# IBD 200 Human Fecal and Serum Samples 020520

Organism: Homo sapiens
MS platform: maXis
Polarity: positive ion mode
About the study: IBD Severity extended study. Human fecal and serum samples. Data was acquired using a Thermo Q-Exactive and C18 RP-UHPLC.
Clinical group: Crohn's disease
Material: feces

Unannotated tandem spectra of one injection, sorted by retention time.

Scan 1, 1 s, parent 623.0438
(331.954) 9 | (351.960) 6 | (393.970) 15 | (413.977) 12 | (415.972) 13 | (455.988) 18 | (457.985) 6 | (475.992) 20 | (477.989) 37 | (478.989) 5 | (540.007) 100 | (541.010) 10 | (558.016) 34

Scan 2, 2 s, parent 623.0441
(331.953) 8 | (351.960) 6 | (393.970) 21 | (413.977) 12 | (415.973) 9 | (455.987) 15 | (457.983) 5 | (475.994) 21 | (477.990) 40 | (540.005) 100 | (541.008) 12 | (558.017) 33 | (559.019) 5

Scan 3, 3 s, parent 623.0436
(289.941) 6 | (331.953) 7 | (351.959) 7 | (393.971) 19 | (413.976) 11 | (415.974) 12 | (455.986) 19 | (457.983) 7 | (475.994) 21 | (477.990) 39 | (540.006) 100 | (541.007) 10 | (558.016) 32 | (559.020) 5

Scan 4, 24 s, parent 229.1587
(68.049) 4 | (70.065) 72 | (96.080) 26 | (98.059) 6 | (114.054) 21 | (114.090) 15 | (126.090) 4 | (142.085) 100 | (143.090) 6

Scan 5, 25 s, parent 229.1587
(58.065) 4 | (70.065) 83 | (96.080) 38 | (97.086) 5 | (98.060) 4 | (114.053) 18 | (114.091) 7 | (123.079) 4 | (142.085) 100 | (143.089) 4

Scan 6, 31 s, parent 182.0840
(65.038) 8 | (77.039) 21 | (79.055) 2 | (91.054) 100 | (92.057) 8 | (95.049) 24 | (96.053) 2 | (105.044) 10 | (107.049) 32 | (108.054) 2 | (117.058) 3 | (118.065) 4 | (119.048) 24 | (123.044) 10 | (136.074) 9

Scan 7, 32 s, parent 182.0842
(65.039) 7 | (77.038) 25 | (91.054) 100 | (92.057) 7 | (94.040) 3 | (95.049) 25 | (105.044) 13 | (107.049) 29 | (117.056) 4 | (118.063) 3 | (119.048) 19 | (123.043) 9 | (136.075) 8

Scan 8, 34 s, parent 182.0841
(65.039) 9 | (77.038) 25 | (79.054) 2 | (91.054) 100 | (92.057) 8 | (94.040) 3 | (95.049) 30 | (96.052) 3 | (105.044) 10 | (107.048) 28 | (117.056) 3 | (118.064) 3 | (119.049) 23 | (123.043) 9 | (136.075) 8

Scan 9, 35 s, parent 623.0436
(289.942) 4 | (331.953) 10 | (351.959) 6 | (393.972) 16 | (395.967) 5 | (413.978) 11 | (415.974) 9 | (455.987) 15 | (475.992) 20 | (477.989) 37 | (540.006) 100 | (541.007) 12 | (558.017) 30

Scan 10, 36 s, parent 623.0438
(289.941) 6 | (331.952) 7 | (351.960) 6 | (393.971) 20 | (413.977) 9 | (415.972) 14 | (455.988) 16 | (457.982) 6 | (475.993) 18 | (477.990) 38 | (540.006) 100 | (541.010) 15 | (558.017) 34 | (559.021) 5

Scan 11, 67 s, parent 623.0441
(331.952) 9 | (351.961) 7 | (353.956) 4 | (393.969) 19 | (395.965) 5 | (413.978) 9 | (415.973) 11 | (455.987) 15 | (457.986) 5 | (475.997) 18 | (477.989) 37 | (540.006) 100 | (541.009) 11 | (558.017) 28

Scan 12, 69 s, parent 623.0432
(331.953) 7 | (351.960) 7 | (353.957) 5 | (393.971) 18 | (413.977) 16 | (415.971) 10 | (455.987) 20 | (457.986) 5 | (475.993) 21 | (477.989) 35 | (540.005) 100 | (541.010) 13 | (558.016) 32

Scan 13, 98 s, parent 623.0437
(331.953) 6 | (351.958) 8 | (393.971) 18 | (413.978) 11 | (415.972) 12 | (455.985) 18 | (457.982) 5 | (475.995) 19 | (477.989) 33 | (478.985) 4 | (540.006) 100 | (541.010) 12 | (558.017) 32

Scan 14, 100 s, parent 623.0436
(289.943) 8 | (331.954) 8 | (351.959) 7 | (393.971) 23 | (395.964) 4 | (413.977) 12 | (415.973) 15 | (455.986) 18 | (457.983) 5 | (475.994) 20 | (477.990) 41 | (540.005) 100 | (541.010) 13 | (558.016) 34

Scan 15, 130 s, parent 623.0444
(289.944) 5 | (331.954) 10 | (351.959) 5 | (353.955) 6 | (393.970) 16 | (413.977) 9 | (415.973) 12 | (455.987) 17 | (457.983) 5 | (475.992) 20 | (477.989) 36 | (478.992) 5 | (540.005) 100 | (541.009) 11 | (558.018) 33

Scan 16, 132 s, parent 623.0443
(289.940) 6 | (331.954) 10 | (351.961) 9 | (353.956) 7 | (393.969) 22 | (413.977) 13 | (415.973) 15 | (455.987) 18 | (457.986) 5 | (475.996) 24 | (477.990) 42 | (478.988) 5 | (540.006) 100 | (541.010) 11 | (558.017) 37

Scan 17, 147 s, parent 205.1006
(91.053) 21 | (103.054) 4 | (115.054) 46 | (116.060) 11 | (117.057) 40 | (118.065) 100 | (119.068) 7 | (128.052) 4 | (130.065) 26 | (132.079) 24 | (140.049) 6 | (142.065) 21 | (143.071) 44 | (144.080) 23 | (145.083) 5 | (146.059) 35 | (159.091) 5 | (170.057) 4

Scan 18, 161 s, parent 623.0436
(289.944) 4 | (331.954) 9 | (351.961) 6 | (393.972) 17 | (395.964) 5 | (413.977) 11 | (415.973) 11 | (455.986) 16 | (457.981) 7 | (475.994) 24 | (477.990) 39 | (478.982) 5 | (540.007) 100 | (541.010) 13 | (558.017) 29

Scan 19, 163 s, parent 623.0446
(289.943) 4 | (291.937) 4 | (329.959) 4 | (331.954) 10 | (351.962) 4 | (373.963) 4 | (393.972) 19 | (395.969) 5 | (413.976) 15 | (415.973) 15 | (455.987) 15 | (457.983) 8 | (475.993) 14 | (477.989) 41 | (478.986) 6 | (540.007) 100 | (541.008) 12 | (558.016) 38

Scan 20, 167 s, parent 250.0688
(65.038) 24 | (67.042) 5 | (78.034) 3 | (80.050) 6 | (92.049) 90 | (93.054) 11 | (94.052) 6 | (95.060) 40 | (96.043) 5 | (96.061) 3 | (108.044) 100 | (109.048) 4 | (156.011) 14 | (157.007) 4 | (167.061) 12 | (168.066) 4 | (183.077) 5 | (184.086) 42

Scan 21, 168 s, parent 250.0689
(65.039) 16 | (78.034) 7 | (80.049) 13 | (92.049) 95 | (93.055) 15 | (94.053) 6 | (95.060) 37 | (96.045) 3 | (108.044) 100 | (109.047) 5 | (110.059) 4 | (156.011) 18 | (157.007) 5 | (167.060) 15 | (168.068) 4 | (183.079) 5 | (184.086) 48 | (185.089) 4

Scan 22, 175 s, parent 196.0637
(80.049) 87 | (81.033) 2 | (81.052) 3 | (92.050) 4 | (107.048) 4 | (108.044) 100 | (109.028) 4 | (109.048) 5 | (110.059) 6 | (136.039) 37 | (178.048) 4

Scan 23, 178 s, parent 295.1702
(86.095) 5 | (91.054) 45 | (92.057) 7 | (106.068) 3 | (107.047) 10 | (109.065) 3 | (117.055) 3 | (118.064) 3 | (119.003) 2 | (119.048) 35 | (136.075) 100 | (137.079) 5 | (190.015) 3 | (218.120) 3

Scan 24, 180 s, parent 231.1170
(103.056) 8 | (115.056) 7 | (118.065) 13 | (128.050) 7 | (129.068) 7 | (130.065) 22 | (131.069) 6 | (143.072) 100 | (144.080) 24 | (146.060) 9 | (154.064) 24 | (156.080) 35 | (157.088) 6 | (158.096) 81 | (159.097) 9 | (167.074) 18 | (168.080) 36 | (169.088) 7

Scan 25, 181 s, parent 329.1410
(120.081) 69 | (135.054) 38 | (149.071) 69 | (150.077) 32 | (161.071) 100 | (162.081) 34 | (163.086) 32 | (165.065) 66 | (175.086) 39 | (176.092) 40 | (187.086) 42 | (189.099) 32 | (205.096) 32 | (207.075) 45 | (211.071) 67 | (219.112) 39 | (233.091) 59 | (279.094) 34

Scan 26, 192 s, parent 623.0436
(291.938) 5 | (331.953) 7 | (351.960) 4 | (393.970) 18 | (395.964) 5 | (413.977) 11 | (415.974) 9 | (455.988) 15 | (457.983) 4 | (475.993) 16 | (477.989) 37 | (478.989) 4 | (540.006) 100 | (541.006) 11 | (558.016) 27 | (559.017) 5

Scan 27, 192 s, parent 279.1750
(80.048) 5 | (92.049) 26 | (93.052) 4 | (93.069) 8 | (95.062) 4 | (103.053) 22 | (108.044) 33 | (118.065) 5 | (120.081) 100 | (121.081) 7 | (122.068) 8 | (123.079) 4 | (124.086) 52 | (156.011) 9 | (186.032) 18 | (187.036) 3 | (201.053) 4 | (204.042) 11

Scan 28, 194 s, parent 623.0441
(269.938) 4 | (289.943) 6 | (311.946) 5 | (329.962) 4 | (331.954) 8 | (351.961) 7 | (353.955) 4 | (393.970) 21 | (413.979) 13 | (415.974) 12 | (455.986) 17 | (457.985) 4 | (475.994) 22 | (477.989) 38 | (540.007) 100 | (541.009) 11 | (558.018) 32 | (559.022) 5

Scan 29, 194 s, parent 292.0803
(65.038) 7 | (67.042) 12 | (92.050) 7 | (93.033) 37 | (93.057) 7 | (94.053) 38 | (95.060) 15 | (108.044) 37 | (109.047) 8 | (134.060) 100 | (136.076) 7 | (156.011) 11 | (162.065) 7 | (183.077) 14 | (184.087) 58 | (185.072) 13 | (198.018) 17 | (226.096) 51

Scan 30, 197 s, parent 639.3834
(86.095) 5 | (116.070) 7 | (136.078) 5 | (157.134) 10 | (183.147) 5 | (185.128) 24 | (197.128) 6 | (213.123) 100 | (214.128) 13 | (314.170) 29 | (315.168) 12 | (411.233) 6 | (427.228) 4 | (427.263) 4 | (524.288) 6

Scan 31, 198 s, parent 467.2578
(86.096) 45 | (95.084) 6 | (116.070) 6 | (117.070) 7 | (120.080) 100 | (121.078) 8 | (136.074) 6 | (151.039) 5 | (159.093) 7 | (176.105) 52 | (186.088) 15 | (187.146) 30 | (188.143) 8 | (221.130) 37 | (222.134) 5 | (231.112) 42 | (249.124) 9 | (316.202) 6

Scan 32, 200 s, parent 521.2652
(84.079) 53 | (136.073) 44 | (201.125) 40 | (227.105) 38 | (279.134) 100 | (324.178) 40 | (363.082) 52

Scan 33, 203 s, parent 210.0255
(63.025) 4 | (65.036) 4 | (67.055) 5 | (94.994) 12 | (96.002) 4 | (97.067) 5 | (106.994) 9 | (108.050) 4 | (109.010) 7 | (132.996) 5 | (136.020) 54 | (138.965) 5 | (140.045) 4 | (148.020) 100 | (149.022) 10 | (150.013) 15 | (164.017) 9 | (192.009) 10

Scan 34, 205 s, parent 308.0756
(65.038) 9 | (82.053) 30 | (92.048) 5 | (93.033) 18 | (93.055) 9 | (94.065) 16 | (108.044) 31 | (110.048) 100 | (110.070) 7 | (111.051) 11 | (134.059) 38 | (135.061) 7 | (172.083) 5 | (198.023) 8 | (199.069) 8 | (200.081) 42 | (242.091) 32 | (308.073) 6

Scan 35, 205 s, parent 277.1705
(72.080) 15 | (86.094) 6 | (97.075) 5 | (103.053) 8 | (107.049) 100 | (114.102) 23 | (120.081) 51 | (131.128) 35 | (151.085) 7 | (157.107) 8 | (159.043) 7 | (171.044) 8 | (186.030) 7 | (187.038) 34 | (198.105) 7 | (247.078) 6 | (258.112) 12 | (265.086) 18

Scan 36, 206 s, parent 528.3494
(70.065) 8 | (72.080) 10 | (86.096) 14 | (120.083) 5 | (155.096) 5 | (185.091) 5 | (185.164) 53 | (186.163) 7 | (200.142) 5 | (203.102) 100 | (204.104) 6 | (213.122) 8 | (213.158) 48 | (214.159) 10 | (281.076) 5 | (366.089) 5 | (525.289) 54 | (526.289) 32

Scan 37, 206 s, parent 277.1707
(72.080) 15 | (86.097) 10 | (97.076) 7 | (107.049) 100 | (108.052) 10 | (114.102) 32 | (120.080) 35 | (131.128) 31 | (137.089) 9 | (157.109) 6 | (159.044) 13 | (186.030) 5 | (187.037) 30 | (188.039) 6 | (198.106) 5 | (247.077) 9 | (258.113) 7 | (265.087) 19

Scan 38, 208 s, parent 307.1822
(72.080) 13 | (97.076) 5 | (110.045) 28 | (114.102) 22 | (131.128) 43 | (134.061) 11 | (137.059) 100 | (138.062) 14 | (143.052) 4 | (157.108) 9 | (160.073) 6 | (189.055) 16 | (198.023) 8 | (216.060) 6 | (217.049) 31 | (242.091) 6 | (242.113) 8 | (307.178) 5

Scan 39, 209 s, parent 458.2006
(86.095) 4 | (108.043) 7 | (124.075) 23 | (138.091) 83 | (168.064) 8 | (226.047) 7 | (281.091) 19 | (283.074) 7 | (286.072) 31 | (287.075) 7 | (299.102) 100 | (300.103) 17 | (303.097) 22 | (304.081) 33 | (305.087) 8 | (317.113) 82 | (318.117) 17 | (321.108) 22

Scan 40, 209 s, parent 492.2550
(70.066) 7 | (72.081) 7 | (130.065) 9 | (159.091) 8 | (159.112) 100 | (160.116) 12 | (173.130) 7 | (187.107) 32 | (188.070) 74 | (189.074) 12 | (205.097) 38 | (215.134) 6 | (245.094) 8 | (260.139) 11 | (271.129) 5 | (288.139) 10 | (306.143) 41 | (307.150) 14

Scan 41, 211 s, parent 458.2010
(86.097) 6 | (124.074) 16 | (125.079) 5 | (138.091) 72 | (139.094) 10 | (168.064) 6 | (211.035) 5 | (281.096) 14 | (282.089) 5 | (286.073) 19 | (299.103) 100 | (300.104) 11 | (303.099) 10 | (304.080) 18 | (317.113) 56 | (318.113) 10 | (321.107) 13 | (322.112) 5

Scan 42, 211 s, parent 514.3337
(70.066) 8 | (86.097) 28 | (136.077) 5 | (187.107) 100 | (187.143) 6 | (188.111) 14 | (197.128) 27 | (211.031) 5 | (211.141) 6 | (215.140) 22 | (216.140) 5 | (232.081) 5 | (253.099) 5 | (282.213) 5 | (300.193) 5 | (302.116) 5 | (475.002) 5

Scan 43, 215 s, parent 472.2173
(86.096) 9 | (122.061) 4 | (124.079) 3 | (136.073) 4 | (138.091) 12 | (139.100) 3 | (164.073) 5 | (168.064) 3 | (182.079) 4 | (206.117) 3 | (257.088) 3 | (267.109) 3 | (281.093) 11 | (299.102) 78 | (300.105) 18 | (317.114) 100 | (318.114) 23 | (335.126) 7

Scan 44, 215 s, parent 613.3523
(157.131) 100 | (245.081) 91 | (272.159) 96 | (602.253) 93

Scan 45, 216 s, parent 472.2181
(86.098) 2 | (124.075) 9 | (136.076) 6 | (138.090) 7 | (182.084) 4 | (183.090) 4 | (197.131) 2 | (271.111) 3 | (281.091) 9 | (299.101) 100 | (300.107) 17 | (317.111) 92 | (318.115) 18 | (319.120) 2 | (335.121) 8

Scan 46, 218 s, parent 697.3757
(120.080) 100 | (530.734) 87

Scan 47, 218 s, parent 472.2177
(72.079) 7 | (84.043) 23 | (86.095) 15 | (101.071) 29 | (124.075) 13 | (132.102) 12 | (138.091) 8 | (182.083) 12 | (183.112) 41 | (197.127) 20 | (242.150) 6 | (243.132) 14 | (281.095) 6 | (299.102) 94 | (300.105) 15 | (317.112) 100 | (318.116) 18 | (335.122) 11

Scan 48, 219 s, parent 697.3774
(472.028) 100

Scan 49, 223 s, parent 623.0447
(289.941) 6 | (331.953) 7 | (353.954) 4 | (393.971) 20 | (413.980) 14 | (415.973) 12 | (455.988) 20 | (475.992) 21 | (477.987) 32 | (478.993) 5 | (540.005) 100 | (541.006) 10 | (558.016) 30 | (559.019) 6

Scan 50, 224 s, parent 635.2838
(183.150) 10 | (186.121) 6 | (211.148) 25 | (213.121) 13 | (214.118) 28 | (215.137) 88 | (216.149) 8 | (311.169) 19 | (312.182) 6 | (396.258) 10 | (424.252) 19 | (425.276) 100 | (426.286) 21 | (479.167) 5 | (504.714) 15 | (524.339) 6 | (633.213) 5 | (633.276) 5

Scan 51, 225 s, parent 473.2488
(72.080) 34 | (97.076) 10 | (107.048) 13 | (114.102) 78 | (131.128) 43 | (223.073) 19 | (255.101) 94 | (256.107) 23 | (279.101) 8 | (297.112) 100 | (298.114) 34 | (299.110) 8 | (315.121) 64 | (316.125) 10 | (325.107) 15 | (414.193) 17 | (415.196) 11 | (456.216) 9

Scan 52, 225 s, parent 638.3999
(70.065) 8 | (120.086) 4 | (169.094) 3 | (183.149) 19 | (185.156) 4 | (186.123) 28 | (187.127) 5 | (211.145) 16 | (214.119) 17 | (215.138) 100 | (216.142) 16 | (310.205) 4 | (311.171) 25 | (328.224) 8 | (396.259) 5 | (424.252) 6 | (425.274) 15 | (426.275) 4

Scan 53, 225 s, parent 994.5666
(254.831) 3 | (421.275) 5 | (671.331) 11 | (672.343) 3 | (768.377) 100 | (769.380) 37 | (770.380) 13 | (771.391) 4

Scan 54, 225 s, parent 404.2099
(89.059) 100 | (143.071) 93

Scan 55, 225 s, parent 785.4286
(136.071) 6 | (552.195) 5 | (783.378) 6 | (785.417) 100

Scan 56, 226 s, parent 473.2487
(72.080) 17 | (107.047) 9 | (114.101) 60 | (124.077) 11 | (131.128) 17 | (138.090) 14 | (223.072) 19 | (255.102) 94 | (256.105) 23 | (281.092) 13 | (297.113) 100 | (298.115) 24 | (299.103) 90 | (300.108) 22 | (315.122) 52 | (317.114) 73 | (414.195) 22 | (415.198) 11

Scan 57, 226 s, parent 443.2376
(72.080) 30 | (97.076) 12 | (107.048) 22 | (114.102) 97 | (131.128) 35 | (189.052) 10 | (225.091) 100 | (226.095) 27 | (253.084) 22 | (260.131) 10 | (267.099) 36 | (285.111) 30 | (295.094) 12 | (302.151) 9 | (303.133) 8 | (320.182) 8 | (366.176) 11 | (384.179) 21

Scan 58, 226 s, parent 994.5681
(671.333) 15 | (735.406) 5 | (768.377) 100 | (769.380) 44 | (770.385) 18 | (771.391) 6

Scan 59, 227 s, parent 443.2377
(72.080) 27 | (97.074) 15 | (107.048) 23 | (114.102) 56 | (131.127) 29 | (147.045) 7 | (170.083) 10 | (225.091) 100 | (226.094) 24 | (253.083) 20 | (260.126) 14 | (267.100) 43 | (268.105) 10 | (272.129) 8 | (285.112) 30 | (295.093) 10 | (384.183) 14 | (425.219) 13

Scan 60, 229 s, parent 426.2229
(69.035) 51 | (89.060) 47 | (120.079) 94 | (123.079) 40 | (166.086) 50 | (234.120) 56 | (262.087) 45 | (305.164) 40 | (313.154) 46 | (359.193) 42 | (391.189) 42 | (423.212) 76 | (423.702) 100 | (424.209) 51

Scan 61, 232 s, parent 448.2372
(89.061) 100 | (329.161) 96 | (374.113) 96 | (388.734) 80 | (435.219) 84 | (445.207) 96 | (445.728) 78

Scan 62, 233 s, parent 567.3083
(228.136) 15 | (251.102) 12 | (339.165) 100 | (340.159) 11 | (424.251) 15 | (452.258) 26 | (509.099) 13 | (564.259) 18 | (564.783) 11 | (565.290) 11

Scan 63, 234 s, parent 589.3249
(70.065) 19 | (89.059) 37 | (133.086) 60 | (215.105) 21 | (221.124) 23 | (233.165) 17 | (263.143) 32 | (287.142) 19 | (352.085) 20 | (356.205) 18 | (371.223) 18 | (393.211) 25 | (477.225) 19 | (586.298) 100 | (586.800) 45 | (587.330) 22

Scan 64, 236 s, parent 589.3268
(86.096) 41 | (89.060) 29 | (133.087) 27 | (136.075) 23 | (195.119) 33 | (197.114) 22 | (261.130) 25 | (263.138) 22 | (271.111) 23 | (287.147) 29 | (299.183) 23 | (357.031) 23 | (362.169) 23 | (375.200) 27 | (586.303) 100 | (586.810) 43 | (587.217) 29 | (587.309) 67

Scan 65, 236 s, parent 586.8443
(89.058) 56 | (133.083) 100 | (179.124) 29 | (181.088) 27 | (229.151) 31 | (238.102) 28 | (274.921) 23 | (406.219) 27 | (465.194) 27 | (558.009) 28

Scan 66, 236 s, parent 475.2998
(70.065) 27 | (72.080) 4 | (110.075) 4 | (113.071) 3 | (120.081) 34 | (121.084) 9 | (133.039) 3 | (180.100) 3 | (195.111) 3 | (197.104) 3 | (203.122) 4 | (219.149) 4 | (220.152) 5 | (229.155) 100 | (230.158) 9 | (245.128) 5 | (247.145) 4 | (396.130) 4

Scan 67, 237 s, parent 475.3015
(70.065) 58 | (72.080) 16 | (86.096) 6 | (103.057) 3 | (120.080) 63 | (121.083) 17 | (159.089) 4 | (166.088) 3 | (183.150) 3 | (217.132) 3 | (219.149) 13 | (229.155) 100 | (230.157) 15 | (231.158) 2 | (243.151) 3 | (247.144) 4 | (317.118) 3 | (376.213) 3

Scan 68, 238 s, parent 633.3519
(89.058) 58 | (123.043) 42 | (133.084) 43 | (261.142) 40 | (305.157) 45 | (346.143) 39 | (349.187) 36 | (372.234) 38 | (415.252) 34 | (437.232) 45 | (480.248) 36 | (525.281) 41 | (611.832) 49 | (619.307) 35 | (630.336) 91 | (630.830) 100 | (631.356) 40 | (631.827) 40

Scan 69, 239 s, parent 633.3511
(89.060) 49 | (133.085) 100 | (177.113) 23 | (195.122) 22 | (199.095) 27 | (215.139) 22 | (229.159) 19 | (239.145) 19 | (261.135) 19 | (305.154) 17 | (349.185) 28 | (393.212) 21 | (437.231) 17 | (504.281) 16 | (525.279) 20 | (630.322) 91 | (630.829) 45 | (631.331) 33

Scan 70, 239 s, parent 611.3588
(86.095) 20 | (89.060) 92 | (95.050) 37 | (133.086) 100 | (136.073) 32 | (151.098) 22 | (177.110) 51 | (221.137) 24 | (227.103) 22 | (239.145) 36 | (261.132) 20 | (289.169) 24 | (419.228) 20 | (454.149) 20 | (545.672) 27 | (608.314) 54 | (608.812) 28 | (609.317) 25

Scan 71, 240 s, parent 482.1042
(94.051) 8 | (95.060) 25 | (154.065) 12 | (157.007) 10 | (166.066) 9 | (167.071) 16 | (246.024) 8 | (259.110) 37 | (260.118) 100 | (261.122) 26 | (274.098) 6 | (291.101) 8 | (325.085) 11 | (340.075) 92 | (341.080) 16 | (342.073) 8 | (416.119) 10 | (482.098) 25

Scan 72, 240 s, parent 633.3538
(89.060) 50 | (133.085) 100 | (151.098) 10 | (177.109) 23 | (178.116) 13 | (221.136) 22 | (243.125) 12 | (261.133) 12 | (287.151) 13 | (304.169) 10 | (375.201) 10 | (393.208) 12 | (437.235) 16 | (481.260) 11 | (567.306) 10 | (630.328) 34 | (630.831) 12 | (631.362) 14

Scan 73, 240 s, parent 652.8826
(87.046) 23 | (89.058) 52 | (133.085) 100 | (155.070) 27 | (177.110) 34 | (221.139) 20 | (261.134) 22 | (265.133) 20 | (265.167) 22 | (287.151) 20 | (305.149) 28 | (349.176) 22 | (372.188) 24 | (375.195) 20 | (393.219) 22 | (481.265) 27 | (482.265) 22 | (629.559) 47

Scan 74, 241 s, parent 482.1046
(94.052) 6 | (95.059) 16 | (154.065) 16 | (157.006) 10 | (166.065) 10 | (167.072) 16 | (182.062) 6 | (246.024) 8 | (258.100) 7 | (259.111) 37 | (260.118) 100 | (261.121) 25 | (324.077) 10 | (325.088) 6 | (340.075) 92 | (341.079) 25 | (352.157) 6 | (416.116) 15
